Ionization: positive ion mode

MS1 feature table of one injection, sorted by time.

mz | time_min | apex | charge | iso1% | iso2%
144.988 | 8.02 | 6.7e0 | - | - | -
299.247 | 8.03 | 1.3e1 | - | - | -
113.016 | 8.05 | 9.1e0 | - | - | -
110.021 | 8.06 | 2.9e1 | - | - | -
242.896 | 8.06 | 6.1e0 | - | - | -
111.983 | 8.07 | 2.6e1 | - | - | -
112.960 | 8.07 | 9.5e0 | - | - | -
145.926 | 8.07 | 9.1e0 | - | - | -
155.973 | 8.07 | 6.8e0 | - | - | -
149.952 | 8.08 | 8.1e0 | - | - | -
110.520 | 8.08 | 5.4e0 | - | - | -
259.895 | 8.08 | 5.1e0 | - | - | -
112.516 | 8.08 | 6.9e0 | - | - | -
186.964 | 8.09 | 4.1e1 | - | - | -
158.003 | 8.09 | 1.7e1 | - | - | -
186.960 | 8.10 | 4.2e1 | - | - | -
449.267 | 8.10 | 9.1e0 | - | - | -
201.014 | 8.11 | 2.8e1 | - | - | -
143.965 | 8.13 | 1.6e1 | - | - | -
171.998 | 8.13 | 1.1e1 | - | - | -
182.983 | 8.14 | 2.3e1 | - | - | -
115.966 | 8.14 | 2.1e1 | - | - | -
111.522 | 8.15 | 1.4e1 | - | - | -
139.996 | 8.15 | 1.4e1 | - | - | -
149.950 | 8.16 | 5.1e0 | - | - | -
165.984 | 8.17 | 7.1e0 | - | - | -
258.899 | 8.18 | 1.0e1 | - | - | -
117.945 | 8.18 | 7.5e0 | - | - | -
159.965 | 8.19 | 1.6e1 | - | - | -
112.524 | 8.19 | 6.7e0 | - | - | -
243.894 | 8.19 | 6.4e0 | - | - | -
142.969 | 8.21 | 1.2e1 | - | - | -
137.983 | 8.21 | 1.0e1 | - | - | -
102.098 | 8.22 | 2.1e1 | - | - | -
241.891 | 8.22 | 2.0e1 | - | - | -
147.973 | 8.22 | 5.1e0 | - | - | -
100.013 | 8.23 | 5.1e0 | - | - | -
143.044 | 8.24 | 6.1e0 | - | - | -
101.013 | 8.24 | 6.1e0 | - | - | -
182.987 | 8.24 | 2.5e1 | - | - | -
337.276 | 8.24 | 8.7e0 | - | - | -
171.995 | 8.25 | 1.6e1 | - | - | -
169.983 | 8.25 | 1.3e1 | - | - | -
165.996 | 8.25 | 6.1e0 | - | - | -
155.002 | 8.28 | 4.6e1 | - | - | -
149.954 | 8.28 | 9.1e0 | - | - | -
101.508 | 8.28 | 6.1e0 | - | - | -
112.518 | 8.29 | 1.2e1 | - | - | -
117.960 | 8.29 | 8.1e0 | - | - | -
145.960 | 8.29 | 7.9e0 | - | - | -
193.157 | 8.29 | 7.1e0 | - | - | -
113.019 | 8.30 | 8.1e0 | - | - | -
110.521 | 8.30 | 5.9e0 | - | - | -
169.976 | 8.32 | 1.6e1 | - | - | -
112.956 | 8.34 | 1.4e1 | - | - | -
142.961 | 8.35 | 1.0e1 | - | - | -
213.895 | 8.35 | 7.1e0 | - | - | -
102.009 | 8.35 | 6.1e0 | - | - | -
102.036 | 8.35 | 5.5e0 | - | - | -
1462.321 | 8.36 | 6.1e0 | - | - | -
115.965 | 8.38 | 2.3e1 | - | - | -
111.983 | 8.41 | 1.9e1 | - | - | -
101.073 | 8.41 | 6.9e0 | - | - | -
101.514 | 8.45 | 5.1e0 | - | - | -
186.962 | 8.46 | 4.1e1 | - | - | -
114.074 | 8.46 | 5.1e0 | - | - | -
185.985 | 8.46 | 1.9e1 | - | - | -
241.890 | 8.47 | 2.0e1 | - | - | -
142.960 | 8.47 | 8.2e0 | - | - | -
124.957 | 8.48 | 5.1e0 | - | - | -
201.011 | 8.49 | 3.0e1 | - | - | -
182.984 | 8.49 | 2.2e1 | - | - | -
138.992 | 8.49 | 6.1e0 | - | - | -
102.095 | 8.50 | 2.1e1 | - | - | -
236.944 | 8.51 | 6.1e0 | - | - | -
186.957 | 8.52 | 3.1e1 | - | - | -
112.518 | 8.52 | 7.1e0 | - | - | -
101.073 | 8.52 | 6.1e0 | - | - | -
142.964 | 8.53 | 1.3e1 | - | - | -
169.983 | 8.54 | 1.7e1 | - | - | -
159.972 | 8.54 | 1.2e1 | - | - | -
185.993 | 8.55 | 1.8e1 | - | - | -
130.013 | 8.55 | 1.6e1 | - | - | -
467.287 | 8.55 | 9.1e0 | - | - | -
303.880 | 8.55 | 7.1e0 | - | - | -
139.985 | 8.56 | 2.2e1 | - | - | -
147.974 | 8.57 | 5.1e0 | - | - | -
176.966 | 8.57 | 5.1e0 | - | - | -
171.163 | 8.57 | 5.1e0 | - | - | -
172.003 | 8.59 | 1.2e1 | - | - | -
449.268 | 8.60 | 5.1e0 | - | - | -
159.968 | 8.61 | 1.7e1 | - | - | -
115.969 | 8.62 | 2.0e1 | - | - | -
113.014 | 8.62 | 6.1e0 | - | - | -
139.991 | 8.63 | 2.4e1 | - | - | -
128.950 | 8.65 | 4.1e1 | - | - | -
185.989 | 8.65 | 1.6e1 | - | - | -
169.985 | 8.65 | 1.0e1 | - | - | -
114.972 | 8.67 | 1.1e1 | - | - | -
182.983 | 8.68 | 3.0e1 | - | - | -
100.510 | 8.68 | 2.6e1 | - | - | -
102.012 | 8.68 | 8.1e0 | - | - | -
101.510 | 8.68 | 6.2e0 | - | - | -
186.961 | 8.68 | 4.2e1 | - | - | -
115.967 | 8.68 | 1.7e1 | - | - | -
112.519 | 8.68 | 5.5e0 | - | - | -
140.989 | 8.69 | 1.2e1 | - | - | -
110.520 | 8.69 | 5.1e0 | - | - | -
128.957 | 8.70 | 4.4e1 | - | - | -
171.997 | 8.72 | 1.2e1 | - | - | -
114.070 | 8.72 | 6.0e0 | - | - | -
180.995 | 8.73 | 5.1e0 | - | - | -
110.522 | 8.74 | 5.1e0 | - | - | -
115.969 | 8.74 | 1.7e1 | - | - | -
156.965 | 8.74 | 9.1e0 | - | - | -
185.000 | 8.75 | 1.4e1 | - | - | -
141.001 | 8.75 | 7.1e0 | - | - | -
155.003 | 8.76 | 3.8e1 | - | - | -
111.982 | 8.76 | 2.0e1 | - | - | -
113.020 | 8.76 | 5.8e0 | - | - | -
100.511 | 8.79 | 2.5e1 | - | - | -
165.999 | 8.79 | 6.9e0 | - | - | -
115.966 | 8.80 | 2.0e1 | - | - | -
169.982 | 8.82 | 1.3e1 | - | - | -
236.949 | 8.83 | 9.1e0 | - | - | -
111.984 | 8.86 | 1.4e1 | - | - | -
204.966 | 8.86 | 5.1e0 | - | - | -
102.094 | 8.87 | 2.0e1 | - | - | -
171.155 | 8.87 | 6.1e0 | - | - | -
112.959 | 8.88 | 1.5e1 | - | - | -
139.959 | 8.88 | 1.0e1 | - | - | -
100.009 | 8.88 | 7.1e0 | - | - | -
243.876 | 8.88 | 6.1e0 | - | - | -
142.963 | 8.89 | 1.7e1 | - | - | -
153.987 | 8.89 | 5.1e0 | - | - | -
111.522 | 8.91 | 1.7e1 | - | - | -
114.972 | 8.91 | 1.1e1 | - | - | -
112.523 | 8.92 | 1.0e1 | - | - | -
101.075 | 8.92 | 5.1e0 | - | - | -
110.522 | 8.93 | 6.1e0 | - | - | -
155.001 | 8.95 | 2.8e1 | - | - | -
275.205 | 8.97 | 2.4e1 | 1 | 17 | -
389.196 | 8.99 | 1.2e1 | - | - | -
303.894 | 8.99 | 9.1e0 | - | - | -
313.277 | 8.99 | 5.1e0 | - | - | -
419.234 | 9.00 | 2.7e1 | - | - | -
486.111 | 9.01 | 1.8e1 | - | - | -
404.220 | 9.01 | 1.7e1 | - | - | -
141.000 | 9.01 | 9.6e0 | - | - | -
124.960 | 9.01 | 6.1e0 | - | - | -
143.968 | 9.02 | 1.6e1 | - | - | -
149.956 | 9.02 | 9.1e0 | - | - | -
105.073 | 9.03 | 3.0e1 | - | - | -
185.994 | 9.03 | 1.6e1 | - | - | -
145.934 | 9.03 | 1.4e1 | - | - | -
117.965 | 9.03 | 1.0e1 | - | - | -
155.003 | 9.04 | 3.9e1 | - | - | -
142.960 | 9.04 | 1.0e1 | - | - | -
102.093 | 9.05 | 2.3e1 | - | - | -
410.169 | 9.05 | 7.1e0 | - | - | -
147.071 | 9.06 | 7.1e0 | - | - | -
139.989 | 9.07 | 2.3e1 | - | - | -
158.006 | 9.07 | 2.2e1 | - | - | -
184.990 | 9.07 | 1.1e1 | - | - | -
101.508 | 9.07 | 7.1e0 | - | - | -
182.987 | 9.08 | 3.3e1 | - | - | -
146.981 | 9.09 | 6.1e0 | - | - | -
177.058 | 9.09 | 5.1e0 | - | - | -
100.011 | 9.10 | 7.1e0 | - | - | -
140.996 | 9.11 | 1.5e1 | - | - | -
124.971 | 9.11 | 5.1e0 | - | - | -
100.510 | 9.12 | 3.3e1 | - | - | -
111.978 | 9.12 | 1.8e1 | - | - | -
130.011 | 9.12 | 1.0e1 | - | - | -
474.259 | 9.12 | 3.4e1 | - | - | -
258.889 | 9.12 | 1.2e1 | - | - | -
111.520 | 9.14 | 2.1e1 | - | - | -
139.983 | 9.14 | 2.1e1 | - | - | -
201.016 | 9.14 | 2.0e1 | - | - | -
113.014 | 9.14 | 9.1e0 | - | - | -
127.974 | 9.14 | 5.1e0 | - | - | -
488.268 | 9.17 | 1.6e1 | - | - | -
137.996 | 9.17 | 6.1e0 | - | - | -
143.051 | 9.18 | 6.1e0 | - | - | -
419.238 | 9.18 | 2.3e1 | - | - | -
155.977 | 9.18 | 5.1e0 | - | - | -
474.251 | 9.19 | 4.2e1 | - | - | -
121.067 | 9.19 | 3.1e1 | - | - | -
281.112 | 9.19 | 1.4e1 | - | - | -
105.074 | 9.20 | 4.3e1 | - | - | -
201.009 | 9.20 | 3.2e1 | - | - | -
404.214 | 9.20 | 2.8e1 | - | - | -
140.997 | 9.20 | 1.2e1 | - | - | -
114.972 | 9.20 | 7.2e0 | - | - | -
140.950 | 9.20 | 6.1e0 | - | - | -
142.966 | 9.21 | 1.0e1 | - | - | -
149.950 | 9.22 | 6.1e0 | - | - | -
101.507 | 9.23 | 5.4e0 | - | - | -
303.892 | 9.24 | 1.1e1 | - | - | -
158.002 | 9.26 | 1.7e1 | - | - | -
